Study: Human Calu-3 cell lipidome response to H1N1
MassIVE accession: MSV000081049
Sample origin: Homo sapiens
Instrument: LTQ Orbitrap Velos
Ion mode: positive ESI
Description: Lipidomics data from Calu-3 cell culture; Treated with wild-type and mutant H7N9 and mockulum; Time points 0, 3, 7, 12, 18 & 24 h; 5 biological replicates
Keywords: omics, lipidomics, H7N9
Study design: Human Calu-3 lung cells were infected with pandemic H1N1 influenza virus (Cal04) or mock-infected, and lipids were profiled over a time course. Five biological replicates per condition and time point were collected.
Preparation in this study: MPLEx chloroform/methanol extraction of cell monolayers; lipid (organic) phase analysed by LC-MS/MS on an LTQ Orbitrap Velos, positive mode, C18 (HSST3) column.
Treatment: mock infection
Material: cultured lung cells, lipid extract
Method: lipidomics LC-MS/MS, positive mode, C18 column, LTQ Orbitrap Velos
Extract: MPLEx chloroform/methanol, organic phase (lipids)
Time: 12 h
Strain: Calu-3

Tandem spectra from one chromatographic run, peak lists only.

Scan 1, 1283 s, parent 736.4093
734.6703 ... 55 / 720.1460 ... 27 / 719.3789 ... 100 / 718.4796 ... 63 / 707.3365 ... 17 / 705.9902 ... 43 / 704.9739 ... 24 / 701.5300 ... 31
700.2870 ... 15 / 681.2666 ... 90 / 677.4021 ... 29 / 659.4282 ... 22 / 658.4309 ... 32 / 652.2133 ... 18 / 647.2998 ... 15 / 646.2662 ... 35
641.0050 ... 15 / 621.3809 ... 15 / 611.2204 ... 17 / 565.1216 ... 15 / 554.4250 ... 21 / 549.1808 ... 17

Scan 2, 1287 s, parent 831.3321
820.1219 ... 14 / 818.8104 ... 37 / 813.8645 ... 66 / 812.8223 ... 32 / 811.3418 ... 100 / 801.7013 ... 86 / 799.5049 ... 26 / 798.7375 ... 7
789.4615 ... 14 / 787.4066 ... 17 / 774.4427 ... 25 / 757.5264 ... 23 / 733.5756 ... 62 / 660.6255 ... 46 / 659.7043 ... 27 / 611.1709 ... 52
184.0441 ... 20

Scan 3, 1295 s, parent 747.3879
728.7667 ... 14 / 718.2931 ... 38 / 715.3275 ... 13 / 689.2731 ... 22 / 673.3507 ... 18 / 662.4492 ... 39 / 661.7394 ... 40 / 660.5189 ... 21
659.2964 ... 59 / 649.2026 ... 24 / 645.6147 ... 16 / 635.8043 ... 15 / 617.5979 ... 19 / 609.4237 ... 14 / 570.3071 ... 16 / 564.4644 ... 19
563.5804 ... 13 / 520.4421 ... 26 / 477.3578 ... 13 / 464.2070 ... 13 / 463.3523 ... 38 / 184.0867 ... 100

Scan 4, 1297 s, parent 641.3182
585.2531 ... 100 / 584.2495 ... 32 / 583.2493 ... 4 / 529.1896 ... 68 / 528.1880 ... 51 / 527.1835 ... 12 / 473.1284 ... 14 / 472.1251 ... 16
471.1237 ... 7 / 397.0960 ... 22 / 396.0932 ... 39 / 395.0910 ... 33 / 394.0890 ... 11 / 341.0327 ... 13 / 340.0308 ... 32 / 339.0280 ... 38
338.0267 ... 15 / 337.0230 ... 8 / 241.0504 ... 4 / 240.0503 ... 6 / 148.1202 ... 9 / 147.1168 ... 9

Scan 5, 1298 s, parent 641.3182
586.3177 ... 2 / 585.3070 ... 100 / 584.2922 ... 46 / 583.3010 ... 9 / 529.3602 ... 4

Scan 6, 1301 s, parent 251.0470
241.9641 ... 3 / 234.1738 ... 5 / 233.1773 ... 100 / 215.2020 ... 18 / 210.0135 ... 3 / 209.1490 ... 2 / 208.0525 ... 4 / 206.8920 ... 8
205.1973 ... 6 / 197.1583 ... 3 / 194.0685 ... 5 / 193.2144 ... 7 / 191.1568 ... 15 / 187.1439 ... 2 / 175.0008 ... 82 / 167.0969 ... 5
163.1081 ... 4 / 139.1173 ... 5 / 137.0267 ... 3 / 135.0562 ... 10 / 131.1618 ... 4 / 113.1028 ... 2

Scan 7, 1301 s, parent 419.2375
401.1933 ... 8 / 323.2115 ... 3 / 297.1060 ... 100 / 275.0623 ... 3 / 221.0706 ... 41 / 219.0217 ... 6 / 193.0675 ... 16 / 181.0146 ... 3
116.9972 ... 24

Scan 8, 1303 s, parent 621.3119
565.8488 ... 4 / 565.2441 ... 100 / 509.2399 ... 9 / 353.1435 ... 68 / 297.0714 ... 4

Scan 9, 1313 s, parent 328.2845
311.2744 ... 45 / 310.3273 ... 100 / 292.3192 ... 7 / 284.2899 ... 4 / 282.2501 ... 6 / 272.2157 ... 6 / 268.2247 ... 8 / 267.2903 ... 18
252.0166 ... 25 / 250.8889 ... 17 / 250.1634 ... 19 / 249.1882 ... 4 / 234.1786 ... 13 / 210.2054 ... 12 / 184.1654 ... 5 / 175.9237 ... 4
171.1214 ... 10 / 169.1392 ... 6 / 160.1100 ... 12 / 134.0044 ... 8 / 112.0041 ... 5 / 100.1330 ... 33

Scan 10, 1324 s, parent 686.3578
670.1799 ... 5 / 669.4850 ... 66 / 668.5257 ... 6 / 667.7567 ... 9 / 658.0200 ... 4 / 642.1430 ... 8 / 630.2421 ... 5 / 627.3563 ... 6
626.5084 ... 7 / 601.0997 ... 12 / 582.4242 ... 5 / 524.2634 ... 5 / 459.2492 ... 14 / 431.1144 ... 100 / 430.1229 ... 41 / 429.0807 ... 40
357.0069 ... 18 / 356.1071 ... 11 / 355.1712 ... 7 / 343.0077 ... 12 / 342.0110 ... 5 / 340.9987 ... 5

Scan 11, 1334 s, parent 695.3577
687.0327 ... 20 / 678.3177 ... 33 / 677.2520 ... 90 / 668.4385 ... 18 / 667.2167 ... 39 / 663.4450 ... 38 / 659.0259 ... 29 / 652.3253 ... 18
651.1197 ... 18 / 637.2563 ... 21 / 636.3488 ... 18 / 635.4937 ... 91 / 634.6946 ... 19 / 622.0579 ... 20 / 610.2861 ... 100 / 565.5211 ... 18
541.3305 ... 20 / 521.4660 ... 18 / 507.2549 ... 20 / 466.2231 ... 19 / 453.0963 ... 27 / 395.7018 ... 26

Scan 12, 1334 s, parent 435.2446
435.2465 ... 4 / 379.1818 ... 100 / 323.1189 ... 15 / 229.0019 ... 5 / 212.9466 ... 3 / 210.9497 ... 9 / 208.9525 ... 3 / 184.0730 ... 7
183.0412 ... 4 / 124.9996 ... 8 / 98.9842 ... 73

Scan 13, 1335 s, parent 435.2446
417.2623 ... 5 / 379.1703 ... 100 / 324.9317 ... 21 / 322.8716 ... 75 / 320.9046 ... 23 / 239.0967 ... 2 / 229.0298 ... 4 / 212.9886 ... 2
210.9083 ... 6 / 209.0000 ... 3

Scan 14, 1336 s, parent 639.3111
639.3124 ... 12 / 583.2477 ... 100 / 582.2454 ... 21 / 527.1854 ... 33 / 526.1824 ... 16 / 471.1220 ... 4 / 470.1216 ... 2 / 395.0902 ... 8
394.0894 ... 8 / 393.0852 ... 4 / 339.0288 ... 4 / 338.0270 ... 3 / 337.0247 ... 3

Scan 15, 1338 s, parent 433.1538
433.1525 ... 18 / 377.0927 ... 7 / 322.9156 ... 5 / 321.0278 ... 3 / 320.9187 ... 7 / 244.9967 ... 3 / 212.9464 ... 4 / 210.9497 ... 37
208.9527 ... 25 / 98.9841 ... 100

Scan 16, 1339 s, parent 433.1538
415.3328 ... 6 / 377.1118 ... 80 / 322.9011 ... 69 / 321.8009 ... 2 / 320.9019 ... 100 / 318.9493 ... 12 / 210.8598 ... 7 / 208.9488 ... 7

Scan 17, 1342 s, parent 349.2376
331.2822 ... 100 / 306.8671 ... 8 / 306.0565 ... 13 / 305.0591 ... 38 / 303.2019 ... 10 / 295.1049 ... 12 / 293.3260 ... 8 / 291.0645 ... 19
289.1508 ... 10 / 279.1231 ... 10 / 267.9876 ... 10 / 265.0886 ... 19 / 263.2002 ... 10 / 247.1300 ... 14 / 245.1846 ... 10 / 233.1565 ... 13
201.1731 ... 8 / 191.0951 ... 28 / 177.1098 ... 8 / 148.9832 ... 10 / 137.0490 ... 10 / 85.0730 ... 25

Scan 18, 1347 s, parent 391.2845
374.2135 ... 3 / 373.3242 ... 7 / 285.1793 ... 2 / 279.0681 ... 100 / 261.1867 ... 17 / 250.9739 ... 49 / 195.0645 ... 9 / 166.9384 ... 15
148.9289 ... 79 / 113.1318 ... 25 / 71.0403 ... 7

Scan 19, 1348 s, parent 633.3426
624.5589 ... 44 / 616.5789 ... 21 / 615.3497 ... 91 / 614.4012 ... 19 / 601.2863 ... 42 / 597.1287 ... 23 / 589.0424 ... 18 / 577.3789 ... 95
573.2703 ... 100 / 570.4026 ... 36 / 548.0422 ... 65 / 545.5532 ... 18 / 544.5624 ... 20 / 532.8367 ... 23 / 531.2278 ... 24 / 530.3590 ... 22
517.6953 ... 18 / 513.2146 ... 27 / 493.1703 ... 20 / 433.2948 ... 59 / 340.9835 ... 18 / 265.2554 ... 19

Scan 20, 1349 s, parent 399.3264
399.3314 ... 100 / 381.3150 ... 38 / 310.2821 ... 41 / 309.2786 ... 69 / 299.1618 ... 7 / 271.2050 ... 14 / 269.1895 ... 7 / 199.0725 ... 33
161.1321 ... 7 / 149.1324 ... 7 / 147.1169 ... 7 / 143.0104 ... 8 / 135.1168 ... 8 / 133.1011 ... 7 / 129.0546 ... 10 / 127.1118 ... 12
123.0805 ... 9 / 111.0441 ... 12 / 109.1012 ... 12 / 109.0649 ... 81 / 97.0649 ... 67 / 95.0854 ... 7

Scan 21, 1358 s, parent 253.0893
236.1424 ... 8 / 235.1274 ... 97 / 221.0676 ... 3 / 217.1870 ... 15 / 212.0456 ... 4 / 211.0468 ... 100 / 207.2216 ... 6 / 197.1870 ... 6
195.0346 ... 73 / 192.9961 ... 37 / 183.1295 ... 3 / 179.1051 ... 8 / 176.9866 ... 22 / 174.9614 ... 27 / 168.9828 ... 9 / 165.1193 ... 4
163.1785 ... 3 / 151.1582 ... 10 / 147.0998 ... 6 / 141.0701 ... 4 / 139.1628 ... 8 / 135.0500 ... 4

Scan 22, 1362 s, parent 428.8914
411.4276 ... 3 / 371.0771 ... 2 / 369.1628 ... 4 / 341.0757 ... 13 / 318.9353 ... 100 / 309.3416 ... 7 / 270.2642 ... 2 / 208.8790 ... 10

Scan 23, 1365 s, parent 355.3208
338.9870 ... 7 / 338.2552 ... 25 / 337.3017 ... 87 / 325.2680 ... 5 / 320.3290 ... 14 / 313.2332 ... 5 / 299.2117 ... 9 / 297.2589 ... 5
296.1793 ... 10 / 295.2491 ... 91 / 291.7894 ... 4 / 289.3438 ... 5 / 267.9225 ... 5 / 267.0109 ... 100 / 255.2274 ... 10 / 199.0863 ... 4
176.1402 ... 7 / 175.2152 ... 7 / 127.0174 ... 70 / 109.0563 ... 88 / 104.0668 ... 5 / 103.0594 ... 10

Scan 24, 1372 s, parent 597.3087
580.6058 ... 25 / 579.6719 ... 100 / 578.9127 ... 48 / 561.2947 ... 26 / 553.2598 ... 16 / 551.3983 ... 17 / 541.5068 ... 23 / 539.2509 ... 28
538.4863 ... 30 / 537.1483 ... 30 / 534.1136 ... 16 / 512.1449 ... 17 / 504.2493 ... 19 / 499.4766 ... 21 / 492.7321 ... 19 / 490.1942 ... 17
479.1656 ... 13 / 473.4585 ... 14 / 409.1757 ... 34 / 387.2535 ... 63 / 281.1822 ... 12 / 219.0891 ... 20

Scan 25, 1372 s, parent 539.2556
483.2161 ... 100 / 287.0674 ... 3 / 253.0753 ... 17 / 231.0125 ... 33 / 174.9400 ... 12 / 159.0345 ... 36 / 130.9984 ... 3

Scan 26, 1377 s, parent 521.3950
512.9713 ... 21 / 505.1788 ... 9 / 504.3568 ... 87 / 503.2781 ... 100 / 486.2884 ... 7 / 485.4005 ... 13 / 478.3305 ... 18 / 477.3098 ... 13
463.3449 ... 17 / 462.2252 ... 19 / 461.2173 ... 79 / 460.2216 ... 27 / 436.2986 ... 11 / 395.1839 ... 12 / 327.2085 ... 24 / 313.3199 ... 11
309.2256 ... 24 / 283.2100 ... 16 / 269.1444 ... 11 / 265.0876 ... 9 / 209.1822 ... 15 / 207.0741 ... 10

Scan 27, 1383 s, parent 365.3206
348.3123 ... 25 / 347.2667 ... 100 / 337.2320 ... 10 / 329.2043 ... 9 / 324.1069 ... 8 / 323.1966 ... 11 / 321.2275 ... 10 / 319.2062 ... 9
309.1714 ... 21 / 305.1953 ... 27 / 283.2203 ... 13 / 280.1163 ... 6 / 267.2287 ... 6 / 255.2366 ... 21 / 253.2617 ... 10 / 249.1501 ... 8
239.0965 ... 8 / 213.1747 ... 8 / 203.1598 ... 13 / 185.1930 ... 5 / 173.2035 ... 7 / 161.1013 ... 8

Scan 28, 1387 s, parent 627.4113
610.4309 ... 21 / 609.3057 ... 45 / 597.2723 ... 10 / 591.0503 ... 10 / 583.2816 ... 14 / 581.5121 ... 7 / 568.9009 ... 15 / 567.0665 ... 12
564.1265 ... 10 / 553.4633 ... 14 / 552.4664 ... 8 / 550.9886 ... 7 / 545.2922 ... 18 / 542.1616 ... 21 / 540.3458 ... 7 / 495.7420 ... 9
483.4612 ... 7 / 347.2603 ... 10 / 341.2833 ... 52 / 301.2007 ... 10 / 269.0917 ... 7 / 219.1612 ... 100

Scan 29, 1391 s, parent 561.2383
518.8539 ... 71 / 496.0255 ... 71 / 472.3939 ... 64 / 463.3262 ... 79 / 459.3707 ... 74 / 432.9413 ... 62 / 393.1120 ... 100 / 380.8984 ... 69
334.1290 ... 69 / 321.2414 ... 90 / 317.6751 ... 67 / 233.7684 ... 65 / 218.1072 ... 93 / 186.1511 ... 88

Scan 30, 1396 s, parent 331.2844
314.3004 ... 3 / 313.2620 ... 100 / 303.2961 ... 3 / 289.2647 ... 4 / 286.2419 ... 2 / 285.2983 ... 5 / 275.3006 ... 2 / 271.1952 ... 3
270.3037 ... 2 / 255.1092 ... 9 / 252.9396 ... 12 / 247.2576 ... 2 / 245.9369 ... 4 / 245.2646 ... 2 / 229.1843 ... 3 / 221.2807 ... 4
203.1521 ... 11 / 177.0657 ... 4 / 169.1045 ... 2 / 139.9492 ... 2
